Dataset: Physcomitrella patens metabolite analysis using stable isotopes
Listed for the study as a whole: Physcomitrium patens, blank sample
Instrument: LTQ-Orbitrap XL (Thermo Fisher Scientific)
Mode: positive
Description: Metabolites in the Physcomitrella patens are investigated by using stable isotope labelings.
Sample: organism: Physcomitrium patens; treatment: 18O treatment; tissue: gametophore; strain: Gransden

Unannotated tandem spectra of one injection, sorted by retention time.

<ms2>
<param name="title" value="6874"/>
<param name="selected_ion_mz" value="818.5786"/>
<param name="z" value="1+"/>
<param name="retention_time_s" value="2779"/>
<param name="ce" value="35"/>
<mzs>640.589 335.317 638.893 801.705 692.219 800.420 745.626 564.790 660.591 705.385 563.410 385.388 522.317 465.430 361.342 622.563 409.133 743.755 645.293 336.381 694.624 360.104</mzs>
<intensities>100 69 42 36 36 33 33 31 25 25 20 19 18 16 15 14 14 14 14 14 14 13</intensities>
</ms2>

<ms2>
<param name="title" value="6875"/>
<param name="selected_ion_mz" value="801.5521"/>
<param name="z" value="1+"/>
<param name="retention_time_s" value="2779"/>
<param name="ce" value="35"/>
<mzs>783.323 639.614 660.563 758.509 747.635 663.672 765.537 287.328 637.998 419.008 523.251 417.222 383.355 784.063 469.291 693.428 651.695 782.632 723.424 617.423 454.147 537.734</mzs>
<intensities>100 67 20 14 12 12 11 11 7 7 7 7 6 6 6 6 6 6 6 6 5 5</intensities>
</ms2>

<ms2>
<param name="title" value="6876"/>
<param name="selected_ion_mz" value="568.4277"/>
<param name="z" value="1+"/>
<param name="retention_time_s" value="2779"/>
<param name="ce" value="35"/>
<mzs>476.120 338.036 550.292 430.430 429.482 225.167 458.272 209.149 370.926 265.290 415.273</mzs>
<intensities>100 67 15 11 7 7 6 6 5 5 5</intensities>
</ms2>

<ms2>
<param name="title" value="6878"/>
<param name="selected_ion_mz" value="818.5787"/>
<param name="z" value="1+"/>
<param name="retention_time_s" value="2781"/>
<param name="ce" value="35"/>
<mzs>639.454 335.268 621.404 337.371 783.307 547.538 361.329</mzs>
<intensities>100 30 17 9 8 4 4</intensities>
</ms2>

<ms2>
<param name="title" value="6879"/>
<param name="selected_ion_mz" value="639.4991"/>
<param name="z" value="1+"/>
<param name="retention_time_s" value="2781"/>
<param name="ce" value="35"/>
<mzs>621.434 547.447 529.447 565.531 285.264 335.341 337.381 555.492 287.213 569.535</mzs>
<intensities>100 51 15 12 9 8 7 7 7 4</intensities>
</ms2>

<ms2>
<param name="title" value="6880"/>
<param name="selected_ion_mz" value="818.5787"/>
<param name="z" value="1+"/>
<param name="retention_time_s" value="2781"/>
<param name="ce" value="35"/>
<mzs>800.942 639.498 644.560 336.257 640.503 621.924 563.491 622.609 731.237 397.271 611.710 547.193 802.578 786.458 385.257 297.286 616.481 597.547 464.298 784.159 773.625 353.430</mzs>
<intensities>100 93 60 59 58 48 48 46 43 40 40 38 38 34 34 32 31 31 29 29 29 28</intensities>
</ms2>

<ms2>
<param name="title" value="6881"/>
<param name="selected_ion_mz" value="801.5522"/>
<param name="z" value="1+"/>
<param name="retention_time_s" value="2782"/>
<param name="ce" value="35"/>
<mzs>639.474 783.422 782.802 660.046 660.691 637.630 623.753 570.831 287.049 655.443 555.333 747.549 728.556 753.512 619.579 471.125 587.586 756.700 503.399 543.514 285.297 599.270</mzs>
<intensities>100 46 39 21 14 13 10 10 10 10 10 9 7 7 7 7 7 7 7 7 6 6</intensities>
</ms2>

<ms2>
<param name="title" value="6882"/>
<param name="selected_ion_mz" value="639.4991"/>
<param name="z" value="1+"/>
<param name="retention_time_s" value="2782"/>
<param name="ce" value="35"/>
<mzs>621.464 622.492 547.438 548.417 529.421 565.389 566.478 581.419 287.276 337.343 530.517 603.568 555.351 285.350 335.343 361.308 259.228 267.307 359.270 463.532 339.279 241.235</mzs>
<intensities>100 61 55 27 21 16 13 10 9 9 8 7 7 7 7 5 5 5 4 4 4 4</intensities>
</ms2>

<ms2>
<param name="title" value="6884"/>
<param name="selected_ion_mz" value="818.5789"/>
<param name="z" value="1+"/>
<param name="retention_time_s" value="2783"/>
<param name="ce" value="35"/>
<mzs>639.402 335.381 621.472 337.264 783.429 547.530 361.367</mzs>
<intensities>100 30 18 10 9 6 5</intensities>
</ms2>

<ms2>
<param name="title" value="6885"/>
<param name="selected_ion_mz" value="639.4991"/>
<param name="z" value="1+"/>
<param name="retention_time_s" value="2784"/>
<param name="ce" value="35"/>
<mzs>621.427 547.500 529.476 565.369 337.318 335.304 285.274 555.539 287.268 603.530 501.416 359.209 463.384 269.194 361.251 267.259</mzs>
<intensities>100 51 17 15 11 9 9 8 8 8 6 6 5 5 5 5</intensities>
</ms2>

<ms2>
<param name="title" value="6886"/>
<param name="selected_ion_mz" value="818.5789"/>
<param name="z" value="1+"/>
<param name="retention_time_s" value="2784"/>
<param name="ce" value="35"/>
<mzs>640.683 640.065 801.620 287.299 787.608 336.268 480.329 556.745 435.217 765.755 553.431 783.924 518.341 509.228 371.253 636.540 657.774 805.022 702.891 773.159 680.987 627.627</mzs>
<intensities>100 57 40 40 38 30 25 23 19 17 17 17 16 16 16 12 11 11 10 10 10 9</intensities>
</ms2>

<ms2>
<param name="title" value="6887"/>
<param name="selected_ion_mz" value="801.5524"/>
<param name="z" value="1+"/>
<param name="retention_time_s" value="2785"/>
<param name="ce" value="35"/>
<mzs>783.349 639.566 765.391 660.678 723.687 547.759 637.772 581.958 575.159 747.649 769.060 782.276 489.219 758.640 659.400 746.497 487.238 533.450 713.482 642.506 523.823 335.110</mzs>
<intensities>100 75 20 15 13 12 11 10 9 8 8 7 7 6 6 6 6 6 5 5 5 5</intensities>
</ms2>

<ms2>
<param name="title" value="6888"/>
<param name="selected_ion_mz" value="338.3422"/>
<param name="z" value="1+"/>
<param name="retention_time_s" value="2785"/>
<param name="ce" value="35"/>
<mzs>321.324 303.298 254.303 268.279 282.278 212.272 191.133</mzs>
<intensities>100 81 8 6 6 6 4</intensities>
</ms2>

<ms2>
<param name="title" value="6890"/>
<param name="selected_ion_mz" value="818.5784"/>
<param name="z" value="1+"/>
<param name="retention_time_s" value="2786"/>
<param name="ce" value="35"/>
<mzs>639.423 335.277 621.523 337.247 783.397 547.475 361.353</mzs>
<intensities>100 29 16 9 7 6 4</intensities>
</ms2>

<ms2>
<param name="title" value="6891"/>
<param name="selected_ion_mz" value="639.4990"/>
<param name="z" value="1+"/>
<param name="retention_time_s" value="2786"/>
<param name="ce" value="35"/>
<mzs>621.471 547.567 565.363 529.514 337.268 335.235 287.359 285.201 546.962 269.210 603.539 267.244 463.426 569.453 555.439 583.494 487.366 527.512 361.266</mzs>
<intensities>100 45 18 16 10 8 7 7 7 6 5 5 5 5 4 4 4 4 4</intensities>
</ms2>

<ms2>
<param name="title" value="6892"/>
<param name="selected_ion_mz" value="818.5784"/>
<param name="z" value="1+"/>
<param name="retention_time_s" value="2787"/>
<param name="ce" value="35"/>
<mzs>640.254 801.582 622.727 534.072 337.354 784.478 361.212 610.536 800.583 403.105 645.478 691.898 443.357 464.128 513.493 334.224 530.118 677.869 588.466 660.338 783.697 688.602</mzs>
<intensities>100 39 22 21 20 20 17 16 16 16 16 15 15 14 14 14 14 13 12 12 12 12</intensities>
</ms2>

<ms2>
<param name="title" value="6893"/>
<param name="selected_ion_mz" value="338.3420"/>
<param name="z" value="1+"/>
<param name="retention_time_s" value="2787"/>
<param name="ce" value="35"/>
<mzs>321.230 303.313 240.232 226.179 268.255 212.226 177.179 163.207</mzs>
<intensities>100 76 7 6 5 5 5 4</intensities>
</ms2>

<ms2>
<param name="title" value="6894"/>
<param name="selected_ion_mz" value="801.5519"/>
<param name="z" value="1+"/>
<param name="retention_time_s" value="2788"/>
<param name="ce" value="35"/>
<mzs>783.255 639.496 765.464 660.579 637.324 659.672 758.502 747.665 505.383 757.603 311.216 729.721 642.326 746.693 533.518 681.833 784.222 541.089 745.562 497.247 509.559 547.148</mzs>
<intensities>100 62 48 33 20 15 13 9 8 8 7 7 6 6 6 5 5 5 5 5 4 4</intensities>
</ms2>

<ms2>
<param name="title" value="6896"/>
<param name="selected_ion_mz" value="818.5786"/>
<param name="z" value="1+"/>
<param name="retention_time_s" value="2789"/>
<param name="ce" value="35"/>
<mzs>639.450 335.238 621.474 783.226 337.397 547.439</mzs>
<intensities>100 28 17 11 10 6</intensities>
</ms2>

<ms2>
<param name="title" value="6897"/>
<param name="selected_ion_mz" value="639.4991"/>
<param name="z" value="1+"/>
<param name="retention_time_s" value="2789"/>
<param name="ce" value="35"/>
<mzs>621.404 547.475 529.416 565.507 335.333 287.239 337.284 285.318 555.509 603.521 269.248 361.361 389.331 363.277 569.317 267.139</mzs>
<intensities>100 50 15 13 11 9 8 8 7 6 5 5 4 4 4 4</intensities>
</ms2>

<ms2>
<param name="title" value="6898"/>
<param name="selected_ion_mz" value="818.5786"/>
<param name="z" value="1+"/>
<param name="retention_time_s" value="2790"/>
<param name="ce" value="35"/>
<mzs>640.557 660.608 677.489 337.294 634.651 556.022 800.293 337.949 801.089 548.407 499.257 517.444 530.605 593.539 551.344 783.901 335.243 507.177 787.046 784.544 251.095 759.215</mzs>
<intensities>100 38 38 36 28 28 28 27 27 26 26 25 25 23 23 23 22 21 21 21 21 21</intensities>
</ms2>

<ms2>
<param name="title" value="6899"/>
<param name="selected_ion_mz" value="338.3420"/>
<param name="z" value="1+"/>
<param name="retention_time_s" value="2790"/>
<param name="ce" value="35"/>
<mzs>303.277 320.774 254.246 268.187 212.184 149.186 163.192 282.264 198.161 226.247 177.221 184.116 191.166 205.252 125.116 128.160</mzs>
<intensities>100 22 9 9 9 8 8 7 7 7 7 6 5 5 4 4</intensities>
</ms2>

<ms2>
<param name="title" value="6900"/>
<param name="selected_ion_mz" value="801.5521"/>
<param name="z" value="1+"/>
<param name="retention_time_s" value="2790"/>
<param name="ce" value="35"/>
<mzs>639.511 783.249 660.335 765.490 729.369 642.697 660.954 747.338 758.569 693.653 641.960 413.171 497.590 637.088 421.342 751.870 784.412 583.864 632.281 611.695 337.734 748.128</mzs>
<intensities>100 96 47 36 31 30 28 24 15 15 14 14 13 13 13 12 12 11 11 11 10 10</intensities>
</ms2>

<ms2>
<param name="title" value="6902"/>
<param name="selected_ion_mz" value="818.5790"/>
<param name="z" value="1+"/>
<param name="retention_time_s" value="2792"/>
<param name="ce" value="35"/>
<mzs>639.438 335.288 621.431 337.350 783.264 547.480 361.315</mzs>
<intensities>100 31 19 10 10 5 4</intensities>
</ms2>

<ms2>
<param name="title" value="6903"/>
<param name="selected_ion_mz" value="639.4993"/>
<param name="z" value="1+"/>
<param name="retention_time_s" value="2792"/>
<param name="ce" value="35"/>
<mzs>621.473 547.390 529.410 565.387 335.264 285.271 555.385 337.315 287.238 463.368 603.529 359.357 363.212 361.292 269.200 583.450 569.469 475.333</mzs>
<intensities>100 48 15 14 13 9 7 7 7 5 5 4 4 4 4 4 4 4</intensities>
</ms2>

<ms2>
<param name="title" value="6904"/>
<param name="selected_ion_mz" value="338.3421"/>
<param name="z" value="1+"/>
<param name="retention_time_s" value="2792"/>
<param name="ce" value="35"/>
<mzs>321.219 303.380 149.168 254.279 268.274 226.173 177.223 212.162 282.234 163.125 198.208</mzs>
<intensities>100 75 7 7 7 6 5 5 5 5 5</intensities>
</ms2>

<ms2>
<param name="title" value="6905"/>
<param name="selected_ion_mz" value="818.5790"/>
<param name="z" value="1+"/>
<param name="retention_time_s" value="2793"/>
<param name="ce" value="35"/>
<mzs>639.857 640.592 783.362 622.516 546.504 667.860 533.185 464.542 810.389 801.429 335.272 702.390 562.396 738.703 462.190 349.434 617.274 570.351 504.495 473.540 730.687 269.246</mzs>
<intensities>100 86 51 50 47 39 33 33 33 30 28 27 25 23 22 21 19 19 18 18 18 17</intensities>
</ms2>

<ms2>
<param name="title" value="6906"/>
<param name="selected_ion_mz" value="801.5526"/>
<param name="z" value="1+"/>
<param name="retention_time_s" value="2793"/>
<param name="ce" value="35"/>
<mzs>783.528 639.370 782.877 765.247 660.498 747.541 659.760 642.321 281.331 737.723 430.954 758.710 405.269 603.457 627.357 497.651 439.135 361.148 545.172 663.667 709.685 371.257</mzs>
<intensities>100 100 55 46 45 39 19 14 12 12 11 11 10 10 9 9 9 9 8 8 8 8</intensities>
</ms2>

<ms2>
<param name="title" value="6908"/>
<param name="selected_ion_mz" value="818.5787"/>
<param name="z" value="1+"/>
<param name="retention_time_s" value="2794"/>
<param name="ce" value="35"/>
<mzs>639.371 335.238 621.527 337.225 783.449 547.545</mzs>
<intensities>100 29 19 10 8 6</intensities>
</ms2>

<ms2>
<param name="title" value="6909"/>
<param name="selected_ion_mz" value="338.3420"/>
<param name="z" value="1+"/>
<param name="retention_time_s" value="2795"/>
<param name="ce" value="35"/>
<mzs>321.230 303.334 268.336 240.214 226.170 191.143 212.205 177.129</mzs>
<intensities>100 69 7 6 5 5 4 4</intensities>
</ms2>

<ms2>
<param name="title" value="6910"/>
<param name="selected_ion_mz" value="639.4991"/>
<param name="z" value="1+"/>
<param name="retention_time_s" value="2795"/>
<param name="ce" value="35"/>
<mzs>621.481 547.455 565.504 529.481 555.594 337.355 287.322 335.188 285.260 603.485 501.348 269.320 611.476 359.287 361.321 463.433 569.374 449.242 487.367</mzs>
<intensities>100 49 18 14 11 10 9 9 7 5 5 5 5 4 4 4 4 4 4</intensities>
</ms2>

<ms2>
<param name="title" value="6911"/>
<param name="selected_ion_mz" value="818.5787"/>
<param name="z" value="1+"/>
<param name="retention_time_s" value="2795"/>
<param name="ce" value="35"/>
<mzs>640.434 639.575 548.714 784.135 335.291 622.556 801.403 487.564 705.463 599.460 621.382 473.184 337.334 332.121 762.032 671.808 773.616 336.350 285.214 707.751 769.759 451.312</mzs>
<intensities>100 31 28 23 22 22 19 19 18 16 15 13 12 11 10 9 9 9 9 9 8 8</intensities>
</ms2>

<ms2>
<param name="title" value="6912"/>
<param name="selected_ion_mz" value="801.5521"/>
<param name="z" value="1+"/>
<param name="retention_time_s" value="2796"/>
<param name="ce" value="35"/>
<mzs>783.382 639.459 765.328 660.601 758.637 747.138 659.970 729.612 723.397 681.663 747.751 547.683 663.629 489.503 642.275 327.208 621.525 383.242 735.778 557.608 376.407 773.697</mzs>
<intensities>100 86 43 34 29 26 18 15 10 9 9 9 9 9 8 8 7 7 7 7 7 6</intensities>
</ms2>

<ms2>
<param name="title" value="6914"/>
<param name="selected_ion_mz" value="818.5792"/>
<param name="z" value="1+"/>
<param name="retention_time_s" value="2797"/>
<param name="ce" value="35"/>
<mzs>639.475 335.369 621.461 337.209 783.404 547.503 361.367</mzs>
<intensities>100 29 18 11 9 5 4</intensities>
</ms2>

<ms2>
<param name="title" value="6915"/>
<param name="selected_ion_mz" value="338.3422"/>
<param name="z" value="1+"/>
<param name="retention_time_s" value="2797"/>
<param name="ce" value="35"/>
<mzs>321.245 303.265 254.225 240.188 226.248 268.216 163.134 282.338 198.161</mzs>
<intensities>100 70 7 7 6 6 5 5 5</intensities>
</ms2>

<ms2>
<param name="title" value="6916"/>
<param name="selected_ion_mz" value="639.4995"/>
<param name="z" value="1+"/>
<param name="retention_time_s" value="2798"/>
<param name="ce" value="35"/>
<mzs>621.571 547.470 529.476 565.524 620.943 287.260 285.293 335.333 337.342 555.507 267.265 501.531 603.523 359.315 583.576 527.492 471.419</mzs>
<intensities>100 52 18 15 12 10 9 9 8 7 6 5 5 5 4 4 4</intensities>
</ms2>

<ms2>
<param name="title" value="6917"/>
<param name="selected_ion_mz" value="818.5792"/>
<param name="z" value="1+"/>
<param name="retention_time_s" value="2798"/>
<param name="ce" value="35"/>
<mzs>640.594 639.965 589.369 773.693 647.532 622.379 659.586 766.350 788.478 801.858 759.575 404.411 288.148 453.146 755.274 336.376 262.911 693.671 548.553 630.557 399.375 549.708</mzs>
<intensities>100 66 29 25 18 15 15 15 15 14 13 13 13 13 13 12 12 11 10 9 8 8</intensities>
</ms2>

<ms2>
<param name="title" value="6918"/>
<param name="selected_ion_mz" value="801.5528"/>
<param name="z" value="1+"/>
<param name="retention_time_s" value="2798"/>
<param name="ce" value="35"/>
<mzs>783.316 639.442 660.231 629.330 757.796 723.210 601.685 710.972 691.438 678.617 683.753 527.289 573.423 727.549 673.390 637.869 547.641 765.350 560.577 479.349 660.994 557.535</mzs>
<intensities>100 82 46 14 14 14 11 11 9 9 8 8 8 8 8 8 7 7 7 6 6 5</intensities>
</ms2>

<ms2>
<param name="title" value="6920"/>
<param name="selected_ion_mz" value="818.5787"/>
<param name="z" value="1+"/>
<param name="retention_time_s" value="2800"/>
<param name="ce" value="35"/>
<mzs>639.426 335.272 621.477 337.358 783.348 361.376 547.552</mzs>
<intensities>100 27 16 10 9 5 4</intensities>
</ms2>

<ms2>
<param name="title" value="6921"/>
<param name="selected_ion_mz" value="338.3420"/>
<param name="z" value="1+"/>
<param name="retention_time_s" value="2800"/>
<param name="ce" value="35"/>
<mzs>321.238 303.295 149.156 226.207 254.299 240.281 282.276 268.327 163.201 191.214 135.108</mzs>
<intensities>100 70 7 7 6 6 5 5 5 5 4</intensities>
</ms2>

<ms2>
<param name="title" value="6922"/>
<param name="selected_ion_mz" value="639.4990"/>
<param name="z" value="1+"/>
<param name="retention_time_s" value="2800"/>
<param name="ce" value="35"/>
<mzs>621.412 547.466 565.464 529.476 337.413 555.406 335.343 285.296 287.291 603.450 501.455 395.310 269.254 267.298 569.485 487.385 361.297 527.487</mzs>
<intensities>100 49 15 15 9 9 9 8 8 7 6 6 5 5 5 5 5 4</intensities>
</ms2>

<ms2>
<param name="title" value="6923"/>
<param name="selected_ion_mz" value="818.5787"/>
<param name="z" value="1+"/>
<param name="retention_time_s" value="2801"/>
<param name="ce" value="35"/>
<mzs>640.598 335.318 800.558 654.345 622.607 773.369 563.370 801.421 311.125 784.069 681.503 573.469 651.426 434.397 336.221 510.165 639.427 703.540 713.517 799.493 758.110 513.874</mzs>
<intensities>100 43 39 30 27 26 23 19 18 17 17 15 14 13 13 13 13 12 12 12 12 12</intensities>
</ms2>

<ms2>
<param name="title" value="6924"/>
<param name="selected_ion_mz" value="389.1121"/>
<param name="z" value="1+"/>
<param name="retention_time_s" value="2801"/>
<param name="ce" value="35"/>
<mzs>296.949 371.112 149.130 223.095 281.184 135.067</mzs>
<intensities>100 15 11 9 7 5</intensities>
</ms2>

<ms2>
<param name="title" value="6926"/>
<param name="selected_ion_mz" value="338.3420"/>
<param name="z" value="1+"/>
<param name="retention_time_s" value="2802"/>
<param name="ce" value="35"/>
<mzs>321.256 303.325 322.256 304.334 254.226 163.157 240.211 268.222 135.174 226.270 212.255 282.213 198.227 177.189</mzs>
<intensities>100 67 18 14 7 7 6 6 6 6 6 6 5 5</intensities>
</ms2>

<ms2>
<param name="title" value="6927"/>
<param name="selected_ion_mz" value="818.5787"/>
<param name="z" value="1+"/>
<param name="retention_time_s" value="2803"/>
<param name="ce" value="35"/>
<mzs>639.441 335.142 800.397 621.471 337.279 799.355 573.289 513.297 479.455 783.250 787.593 774.567 509.590 522.333 502.345</mzs>
<intensities>100 24 20 14 13 12 11 8 7 7 5 5 5 5 5</intensities>
</ms2>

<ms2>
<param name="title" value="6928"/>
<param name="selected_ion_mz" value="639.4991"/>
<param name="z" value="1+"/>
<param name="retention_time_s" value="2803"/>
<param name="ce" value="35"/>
<mzs>621.455 547.377 529.452 565.581 337.248 335.298 555.534 287.242 285.310 569.483 359.355 583.478 363.319 267.323</mzs>
<intensities>100 49 16 13 11 9 9 8 6 5 5 4 4 4</intensities>
</ms2>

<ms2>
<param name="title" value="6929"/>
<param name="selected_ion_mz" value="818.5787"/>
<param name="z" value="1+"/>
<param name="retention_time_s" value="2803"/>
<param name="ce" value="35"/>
<mzs>640.371 326.984 548.630 622.390 433.503 787.531 802.375 580.420 585.540 800.927 629.411 464.230 783.406 507.254 604.856 556.297 305.309 575.361 733.048 789.737 331.408 480.078</mzs>
<intensities>100 37 33 32 32 24 24 21 21 20 20 19 19 19 18 18 17 16 16 15 12 11</intensities>
</ms2>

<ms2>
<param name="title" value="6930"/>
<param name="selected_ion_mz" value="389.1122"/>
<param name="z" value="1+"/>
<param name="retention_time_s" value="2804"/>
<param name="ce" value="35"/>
<mzs>296.869 371.129 149.026 281.110 223.128 370.423</mzs>
<intensities>100 14 11 8 5 4</intensities>
</ms2>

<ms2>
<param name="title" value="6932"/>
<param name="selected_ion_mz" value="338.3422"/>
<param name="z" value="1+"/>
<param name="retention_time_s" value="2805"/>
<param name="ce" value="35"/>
<mzs>321.198 303.279 322.348 304.309 240.257 254.273 226.217 268.214 163.209 135.156 149.145 212.134 198.105 282.280 177.145 184.196</mzs>
<intensities>100 70 19 15 8 7 6 6 6 6 6 5 5 5 5 5</intensities>
</ms2>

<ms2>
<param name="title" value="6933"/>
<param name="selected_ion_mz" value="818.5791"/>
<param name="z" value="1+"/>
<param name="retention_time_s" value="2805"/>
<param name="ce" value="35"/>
<mzs>639.535 800.620 335.406 783.334 621.414 443.264 337.386 547.534 637.630 243.137 799.233 315.198 641.241 606.889 501.160 787.614 497.487 473.119</mzs>
<intensities>100 16 12 11 11 10 10 8 7 6 6 6 5 5 5 5 5 4</intensities>
</ms2>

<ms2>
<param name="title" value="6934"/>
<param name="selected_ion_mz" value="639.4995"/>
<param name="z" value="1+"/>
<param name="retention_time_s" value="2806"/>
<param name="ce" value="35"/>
<mzs>621.452 547.448 565.398 529.482 337.302 285.247 335.264 555.454 287.288 501.503</mzs>
<intensities>100 39 12 11 9 8 7 6 5 4</intensities>
</ms2>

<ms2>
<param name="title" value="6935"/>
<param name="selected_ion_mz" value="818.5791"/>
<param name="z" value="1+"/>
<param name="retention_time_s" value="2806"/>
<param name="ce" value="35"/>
<mzs>640.463 621.513 634.676 759.263 563.418 800.719 788.173 531.469 352.258 643.626 729.284 765.465 525.284 707.651 784.470 695.734 403.058 337.107 635.312 753.598 550.890 801.597</mzs>
<intensities>100 22 19 16 14 14 14 13 12 10 9 9 9 9 9 9 8 8 8 7 7 7</intensities>
</ms2>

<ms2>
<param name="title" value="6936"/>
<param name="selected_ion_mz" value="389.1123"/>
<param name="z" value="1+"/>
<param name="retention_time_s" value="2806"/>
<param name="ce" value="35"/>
<mzs>296.904 371.103 149.002 223.194 137.117 281.150 135.155 370.330</mzs>
<intensities>100 15 10 8 7 6 5 4</intensities>
</ms2>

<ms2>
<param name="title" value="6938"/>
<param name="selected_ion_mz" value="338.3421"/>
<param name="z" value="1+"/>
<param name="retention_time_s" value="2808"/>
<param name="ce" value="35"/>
<mzs>321.222 303.274 322.367 304.305 268.317 149.096 254.293 212.172 177.144 198.256 282.302</mzs>
<intensities>100 63 19 14 7 7 6 6 5 5 4</intensities>
</ms2>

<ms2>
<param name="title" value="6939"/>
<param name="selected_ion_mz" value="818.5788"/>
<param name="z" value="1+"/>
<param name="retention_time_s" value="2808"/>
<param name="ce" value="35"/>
<mzs>639.410 335.348 800.092 782.731 621.473 659.531 640.152 718.792 508.246 655.766 729.475 606.497 769.265 433.495 576.530 693.161 770.781 801.615 528.346 357.158 553.312 286.914</mzs>
<intensities>100 51 30 20 19 13 13 10 9 8 7 7 7 7 6 6 5 5 5 5 5 5</intensities>
</ms2>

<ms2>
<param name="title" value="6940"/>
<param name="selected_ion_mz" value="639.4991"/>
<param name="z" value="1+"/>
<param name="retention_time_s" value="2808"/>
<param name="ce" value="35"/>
<mzs>621.404 547.424 529.452 565.464 335.338 337.304 285.272 603.642 555.453 287.322 449.399 501.472 283.337 267.247 463.498 361.336 569.507</mzs>
<intensities>100 41 15 13 9 9 8 7 6 6 5 5 5 4 4 4 4</intensities>
</ms2>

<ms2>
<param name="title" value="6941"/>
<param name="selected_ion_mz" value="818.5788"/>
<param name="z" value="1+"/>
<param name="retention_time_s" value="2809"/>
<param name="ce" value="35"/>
<mzs>639.725 801.507 694.314 640.506 235.298 562.456 802.467 593.537 277.151 622.895 520.569 745.181 515.667 716.676 727.679 482.548 519.396 481.543 542.795 346.210 498.181 243.117</mzs>
<intensities>100 80 59 50 50 45 44 42 37 37 34 32 32 32 30 29 29 29 28 28 27 23</intensities>
</ms2>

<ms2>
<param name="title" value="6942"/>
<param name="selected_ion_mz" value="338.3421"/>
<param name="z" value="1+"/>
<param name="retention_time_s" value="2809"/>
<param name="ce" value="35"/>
<mzs>321.273 303.299 322.296 304.363 149.124 240.261 212.269 254.272 163.137 177.164 135.112 268.253 191.196 198.242 128.075</mzs>
<intensities>100 75 72 56 10 9 9 8 8 7 7 6 5 5 4</intensities>
</ms2>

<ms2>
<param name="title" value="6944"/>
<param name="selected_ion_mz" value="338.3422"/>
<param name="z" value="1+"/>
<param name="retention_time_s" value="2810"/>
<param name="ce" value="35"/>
<mzs>321.230 303.269 322.387 304.372 254.227 240.249 226.254 149.176 268.254 212.227 135.122 282.288 177.119 109.060</mzs>
<intensities>100 67 23 16 8 8 8 7 7 7 5 4 4 4</intensities>
</ms2>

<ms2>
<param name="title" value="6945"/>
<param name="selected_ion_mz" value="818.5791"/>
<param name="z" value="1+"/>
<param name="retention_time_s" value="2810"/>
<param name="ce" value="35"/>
<mzs>639.341 335.351 621.300 800.224 799.348 337.353 676.610 621.901 655.503 783.534 774.152 547.375 287.294 570.929 575.661 717.067 323.281 406.079 787.503 793.370 687.667 640.113</mzs>
<intensities>100 44 30 26 23 22 16 11 11 10 10 8 8 7 7 7 6 6 6 5 5 5</intensities>
</ms2>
